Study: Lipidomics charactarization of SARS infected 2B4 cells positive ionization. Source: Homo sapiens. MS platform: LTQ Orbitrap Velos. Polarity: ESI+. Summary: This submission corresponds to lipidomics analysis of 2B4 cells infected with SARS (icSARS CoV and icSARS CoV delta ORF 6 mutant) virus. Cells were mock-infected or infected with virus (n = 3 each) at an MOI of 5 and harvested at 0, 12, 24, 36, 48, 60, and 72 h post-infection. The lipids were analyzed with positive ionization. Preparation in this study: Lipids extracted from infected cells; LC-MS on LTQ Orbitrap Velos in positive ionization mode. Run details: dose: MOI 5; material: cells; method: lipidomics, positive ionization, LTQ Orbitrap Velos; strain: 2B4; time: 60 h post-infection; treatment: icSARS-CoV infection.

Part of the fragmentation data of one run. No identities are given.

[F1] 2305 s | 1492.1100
m/e intensity
1433.080 12
943.647 5
942.686 6
917.666 4
916.648 5
774.615 9
773.613 14
772.629 7
760.591 66
759.601 100
758.617 56
748.588 8
747.624 14
746.604 8
735.280 2
734.578 49
733.585 91
732.586 54

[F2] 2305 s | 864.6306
m/e intensity
720.183 2
685.154 3
549.520 3
540.533 6
530.960 2
522.520 100
507.702 3
504.512 5
324.859 2
302.303 7
284.293 18
269.918 3
267.823 2
266.283 6
256.262 6
234.183 3
185.075 4
184.072 81

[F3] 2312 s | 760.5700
m/e intensity
186.013 10
185.023 28
184.024 100

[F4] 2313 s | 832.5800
m/e intensity
773.533 27
772.541 63
771.531 4
649.560 4
648.529 8
647.640 8
633.705 2
550.429 2
522.385 2
184.026 100

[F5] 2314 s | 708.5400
m/e intensity
186.076 12
185.076 26
184.072 100
124.998 2

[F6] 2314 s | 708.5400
m/e intensity
690.612 1
652.376 3
186.002 15
185.002 32
184.021 100

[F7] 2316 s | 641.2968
m/e intensity
624.942 2
624.205 100
622.721 3
339.956 19
267.199 65
249.193 3

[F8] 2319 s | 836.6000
m/e intensity
818.710 1
651.548 17
523.408 2
185.990 4
185.001 19
184.003 100

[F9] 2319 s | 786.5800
m/e intensity
645.480 3
187.080 1
186.076 12
185.075 22
184.072 100
164.007 1
124.999 2

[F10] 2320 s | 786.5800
m/e intensity
743.486 16
727.486 3
663.530 1
645.498 14
187.020 2
185.999 11
185.009 24
184.001 100

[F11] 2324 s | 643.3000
m/e intensity
626.257 100
625.565 16
624.768 4
587.442 2
586.545 2
341.974 11
340.954 4
340.036 4
299.161 1
269.266 12
268.163 11
267.181 35
252.136 1
250.224 2

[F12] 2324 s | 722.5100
m/e intensity
705.492 2
704.516 19
598.502 5
581.459 2
364.242 100
362.211 18
361.244 5
359.233 31
266.239 1
186.011 2
185.009 4
184.009 14

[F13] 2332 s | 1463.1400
m/e intensity
1404.118 2
943.647 2
942.777 3
941.678 95
888.681 2
882.639 2
861.725 2
772.684 10
760.630 2
759.573 4
758.591 100
719.582 4
706.655 1
705.614 60
704.652 4
703.667 1
687.677 1

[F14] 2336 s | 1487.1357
m/e intensity
1428.146 2
967.689 9
966.793 3
965.653 100
888.722 2
796.581 10
784.640 8
783.699 4
782.618 99
781.772 2
755.575 2
729.571 2
728.570 2
719.606 4
706.405 2
705.619 57
704.594 2
703.585 4

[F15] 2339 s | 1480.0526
m/e intensity
1421.200 14
942.787 8
904.769 10
774.642 9
773.636 20
760.622 72
759.623 100
758.639 56
748.628 13
747.632 19
746.701 9
735.649 14
734.652 15
733.654 14
732.733 11
722.599 45
721.581 90
720.583 56

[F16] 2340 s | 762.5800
m/e intensity
187.079 4
186.076 15
185.075 14
184.072 100
124.999 2
104.106 1

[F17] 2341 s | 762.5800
m/e intensity
744.620 4
703.430 1
621.529 6
577.568 7
378.222 1
377.255 2
376.234 2
309.241 1
187.023 4
186.036 19
185.029 20
184.019 100

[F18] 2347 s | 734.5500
m/e intensity
716.509 1
385.260 2
350.207 5
185.991 13
185.001 30
184.005 100

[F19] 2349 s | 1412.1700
m/e intensity
891.668 1
890.687 45
889.699 49
888.709 16
721.631 5
720.625 6
719.694 3
707.599 54
706.620 100
705.615 53

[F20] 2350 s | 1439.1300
m/e intensity
1380.106 6
917.676 66
916.668 74
915.665 37
890.780 2
889.735 3
748.678 5
747.619 9
746.638 8
734.599 56
733.604 100
732.619 66
721.687 5
720.589 7
719.611 2
707.603 51
706.616 76
705.652 37

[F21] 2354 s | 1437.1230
m/e intensity
1378.247 2
916.743 2
915.659 100
888.790 2
856.688 1
835.680 2
746.672 10
733.715 2
732.593 93
731.636 1
719.606 4
706.392 3
705.617 66
704.703 2

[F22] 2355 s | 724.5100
m/e intensity
706.539 34
668.368 3
583.539 4
366.247 53
365.254 100
364.254 71
361.252 23
360.247 32
359.254 16
267.221 2
266.222 1

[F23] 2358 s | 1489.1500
m/e intensity
1430.199 2
968.876 1
967.712 96
966.707 4
965.750 1
908.608 1
888.717 1
887.795 2
798.764 9
785.544 3
784.652 100
783.699 7
782.636 3
759.652 1
719.717 3
707.847 1
706.667 6
705.615 52

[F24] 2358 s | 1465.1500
m/e intensity
1406.139 6
943.688 63
942.656 78
941.668 35
774.604 4
773.648 12
772.600 7
760.598 51
759.578 100
758.587 61
747.552 4
733.659 27
732.588 23
721.619 3
720.644 7
707.595 39
706.604 67
705.628 34

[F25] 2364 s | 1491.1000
m/e intensity
1432.081 13
969.678 44
968.689 57
967.693 17
786.613 40
785.617 71
784.614 44
773.675 14
772.627 13
759.601 100
758.572 98
747.568 12
746.577 11
733.596 85
732.581 90
707.613 28
706.611 45
705.678 19

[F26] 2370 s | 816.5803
m/e intensity
798.623 2
758.625 1
757.498 1
756.576 2
675.532 18
631.583 21
630.928 1
550.325 17
506.346 4
184.783 2
183.966 100

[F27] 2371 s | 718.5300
m/e intensity
700.540 1
578.460 2
577.533 100
576.555 13
575.532 10
556.553 9
185.009 2
184.024 21

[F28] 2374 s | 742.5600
m/e intensity
683.502 3
602.186 4
601.530 100
600.556 13
599.559 9
184.009 16

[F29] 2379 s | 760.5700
m/e intensity
376.270 2
186.019 11
185.012 27
184.028 100

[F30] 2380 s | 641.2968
m/e intensity
624.198 100
622.424 1
585.403 5
584.411 2
339.961 20
267.195 63
249.211 3

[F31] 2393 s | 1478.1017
m/e intensity
1419.143 9
941.760 5
929.746 2
915.656 2
903.669 4
843.854 2
831.768 2
805.754 1
772.700 11
760.695 6
759.787 1
758.602 100
746.584 50
734.693 11
732.568 40
721.668 2
720.578 79
718.637 1

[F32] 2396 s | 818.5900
m/e intensity
800.721 2
759.648 2
677.661 1
633.651 5
552.402 4
551.368 11
550.393 5
507.408 2
506.455 2
186.019 5
185.030 17
184.038 100

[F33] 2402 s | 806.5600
m/e intensity
788.678 1
763.516 1
762.506 1
748.202 2
747.528 56
746.672 5
735.644 2
734.686 1
651.583 4
650.638 1
623.560 11
496.347 2
184.005 100

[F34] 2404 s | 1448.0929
m/e intensity
1389.095 6
941.701 7
882.577 1
873.733 4
843.768 1
775.645 1
772.621 16
759.321 2
758.574 100
746.686 2
732.676 7
716.577 8
704.580 8
690.582 78
450.381 1

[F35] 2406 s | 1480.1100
m/e intensity
1421.145 17
804.633 13
790.620 100
773.651 10
760.608 39
759.613 58
758.613 31
748.639 28
747.648 49
746.640 32
735.623 8
734.612 30
733.607 44
732.636 30
722.584 31
721.598 47
720.603 35
690.584 67

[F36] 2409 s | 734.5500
m/e intensity
350.183 1
185.979 12
185.003 27
183.999 100

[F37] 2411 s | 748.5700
m/e intensity
186.076 10
185.075 25
184.072 100
124.999 2

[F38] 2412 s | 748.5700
m/e intensity
730.536 8
607.514 1
390.282 41
388.260 7
385.260 3
364.262 7
361.334 1
359.246 11
186.021 13
185.019 30
184.021 100

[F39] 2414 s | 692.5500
m/e intensity
636.448 13
635.461 1
551.510 2
481.394 1
452.402 4
451.300 3
450.344 1
234.110 1
233.137 2
186.001 11
185.009 23
184.011 100

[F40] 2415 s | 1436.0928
m/e intensity
1377.132 6
929.638 10
916.734 2
915.604 1
873.652 5
870.709 1
831.663 1
775.712 1
760.596 15
747.296 4
746.569 100
732.649 2
730.609 2
720.597 6
716.679 6
704.563 12
690.561 82

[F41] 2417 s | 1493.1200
m/e intensity
1434.133 6
930.623 7
929.664 4
832.695 1
773.669 4
772.598 4
761.618 14
760.614 18
759.667 4
758.655 1
748.197 4
747.589 100
746.586 99
734.673 2
733.557 3
732.695 1
721.654 3
720.670 4

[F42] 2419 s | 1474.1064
m/e intensity
1415.106 7
967.681 8
941.740 3
873.666 3
798.604 16
785.534 2
784.617 100
783.681 4
772.657 6
758.570 25
742.688 2
732.551 2
730.674 3
716.569 26
704.585 10
692.628 2
691.502 4
690.563 74

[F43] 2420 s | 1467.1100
m/e intensity
1408.107 9
930.760 7
929.852 4
904.665 7
903.785 3
832.710 2
761.636 17
760.613 14
748.441 4
747.607 100
746.587 86
735.604 14
734.632 18
733.693 5
732.857 2
722.409 2
721.580 80
720.603 83

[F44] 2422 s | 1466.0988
m/e intensity
1407.167 7
929.656 6
903.639 6
760.605 17
759.600 4
758.716 1
748.660 2
747.626 3
746.585 100
734.602 18
733.578 7
732.560 4
721.339 3
720.567 92
719.657 3
708.594 2
707.570 3
706.688 2

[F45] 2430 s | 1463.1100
m/e intensity
1404.201 16
930.658 10
929.700 14
773.619 46
772.683 39
761.638 17
760.688 16
758.669 12
747.623 88
746.579 100
731.690 14
730.596 12
717.599 84
716.592 77
705.618 13
704.661 10
691.574 27
690.564 30

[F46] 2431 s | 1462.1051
m/e intensity
1403.191 8
955.692 4
941.730 2
929.717 8
899.733 4
786.762 6
772.648 44
760.650 15
759.732 2
758.645 3
747.504 2
746.615 92
742.610 2
730.622 15
720.671 2
716.609 100
704.633 7
690.605 34

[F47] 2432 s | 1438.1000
m/e intensity
1379.127 13
930.748 5
929.754 8
761.637 9
760.614 14
748.619 38
747.598 72
746.606 86
732.567 28
721.633 7
720.658 10
718.615 12
717.586 6
706.660 33
705.596 10
692.588 100
691.589 64
690.585 35

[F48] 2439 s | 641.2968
m/e intensity
624.904 2
624.187 100
622.828 3
585.411 15
584.441 1
529.385 2
339.945 18
267.195 60
249.255 3

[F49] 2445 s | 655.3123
m/e intensity
638.251 100
636.847 3
599.410 5
598.440 2
531.518 2
519.315 2
509.580 4
371.384 1
341.351 1
339.984 20
281.236 64
263.210 6

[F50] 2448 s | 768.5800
m/e intensity
751.478 1
709.482 67
627.556 84
626.590 11
625.529 6
585.494 12
528.346 4
527.342 7
526.321 3
481.359 2
480.342 1
185.988 6
184.992 19
184.004 100

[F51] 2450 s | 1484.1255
m/e intensity
1425.109 9
975.691 7
875.678 5
806.694 18
794.671 8
793.624 19
792.610 100
791.981 3
780.641 3
768.594 10
767.594 9
766.592 17
718.663 20
717.586 7
716.692 6
706.568 9
692.582 76
691.524 6

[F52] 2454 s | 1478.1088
m/e intensity
1419.216 9
956.677 7
929.608 6
786.701 17
785.680 17
784.674 10
772.644 18
760.618 15
758.623 11
746.595 100
732.560 77
720.681 18
719.641 6
718.604 7
706.581 10
694.655 10
693.643 18
692.553 19

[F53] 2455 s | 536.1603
m/e intensity
415.033 34
359.025 15
355.066 2
344.973 25
341.015 8
326.963 4
299.059 100
283.029 2
281.049 65
264.267 5
252.267 2
239.093 5
225.041 3
223.062 9
221.082 10
167.054 15
149.044 44
91.057 2

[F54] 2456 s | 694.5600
m/e intensity
186.076 12
185.076 28
184.072 100
124.999 1

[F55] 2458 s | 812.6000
m/e intensity
794.627 2
769.472 3
753.496 10
725.540 1
671.525 3
627.536 16
605.586 1
524.399 1
523.352 1
207.933 1
185.991 5
184.988 20
183.987 100

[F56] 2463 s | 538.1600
m/e intensity
521.177 100
520.304 10
519.543 3
505.150 35
504.213 2
283.059 10
282.054 4
281.071 8

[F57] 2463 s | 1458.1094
m/e intensity
1399.144 5
949.657 6
875.669 5
851.640 1
816.681 1
781.638 1
780.607 13
777.732 2
768.643 3
767.575 6
766.578 79
742.555 4
716.602 3
706.688 10
693.346 4
692.571 100
691.595 4
690.605 2

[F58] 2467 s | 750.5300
m/e intensity
732.575 37
731.725 1
609.541 10
510.351 1
392.264 1
391.274 2
390.257 3
388.225 2
387.253 30
386.266 38
385.257 18
366.255 50
365.245 100
364.252 76
268.246 1
267.235 3
266.241 2
183.997 2

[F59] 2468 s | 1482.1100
m/e intensity
1423.135 8
949.709 7
899.715 7
890.755 1
851.726 1
806.739 2
792.630 19
790.625 6
780.614 14
766.612 100
730.589 12
716.570 80
704.622 2
692.641 6
690.642 11
526.482 1

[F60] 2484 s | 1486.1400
m/e intensity
1427.104 28
807.695 13
794.592 59
793.618 72
792.613 35
782.616 10
781.628 13
768.617 65
767.625 78
766.591 57
734.736 10
733.623 9
720.664 82
719.610 100
718.595 69
694.587 34
693.573 70
692.587 54
